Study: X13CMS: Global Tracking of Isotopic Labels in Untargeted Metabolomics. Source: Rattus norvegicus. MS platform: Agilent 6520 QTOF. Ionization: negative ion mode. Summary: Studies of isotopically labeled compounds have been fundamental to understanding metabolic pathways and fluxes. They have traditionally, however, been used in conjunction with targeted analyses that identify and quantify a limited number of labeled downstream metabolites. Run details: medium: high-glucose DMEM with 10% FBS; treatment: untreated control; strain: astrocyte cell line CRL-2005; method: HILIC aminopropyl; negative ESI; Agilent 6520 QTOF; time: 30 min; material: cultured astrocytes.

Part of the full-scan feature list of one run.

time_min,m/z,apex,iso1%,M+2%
20.25,671.669,2.8e3,-,-
20.25,558.755,2.5e3,-,-
20.25,873.565,2.3e3,-,-
20.25,1139.336,2.3e3,-,-
20.27,906.503,9.9e3,-,-
20.27,614.718,6.3e3,-,-
20.27,498.801,6.1e3,-,-
20.27,758.618,4.0e3,-,-
20.27,699.660,4.0e3,-,-
20.27,882.525,3.8e3,-,-
20.27,440.843,3.5e3,-,-
20.27,905.504,3.4e3,-,-
20.27,845.550,3.1e3,-,-
20.27,874.543,3.0e3,-,-
20.27,871.614,2.6e3,-,-
20.27,992.447,2.3e3,-,-
20.27,1021.433,2.3e3,-,-
20.28,672.670,8.1e3,-,-
20.28,556.759,6.9e3,-,-
20.28,848.517,4.3e3,-,-
20.28,700.655,3.7e3,-,-
20.28,759.614,3.6e3,69,-
20.28,963.465,3.1e3,-,-
20.28,372.849,3.0e3,-,-
20.28,874.533,2.8e3,-,-
20.28,907.469,2.7e3,-,-
20.28,935.476,2.7e3,-,-
20.28,1142.334,2.5e3,-,-
20.30,875.529,3.4e3,-,-
20.30,934.488,3.3e3,-,-
20.30,176.927,3.2e3,-,-
20.30,960.488,2.9e3,92,-
20.30,785.597,2.7e3,-,-
20.30,1137.349,2.3e3,-,-
20.31,726.644,6.6e3,-,-
20.31,900.520,5.0e3,-,-
20.31,1138.339,4.6e3,-,-
20.31,1080.378,4.2e3,-,-
20.31,878.477,4.0e3,-,-
20.31,877.487,2.9e3,-,-
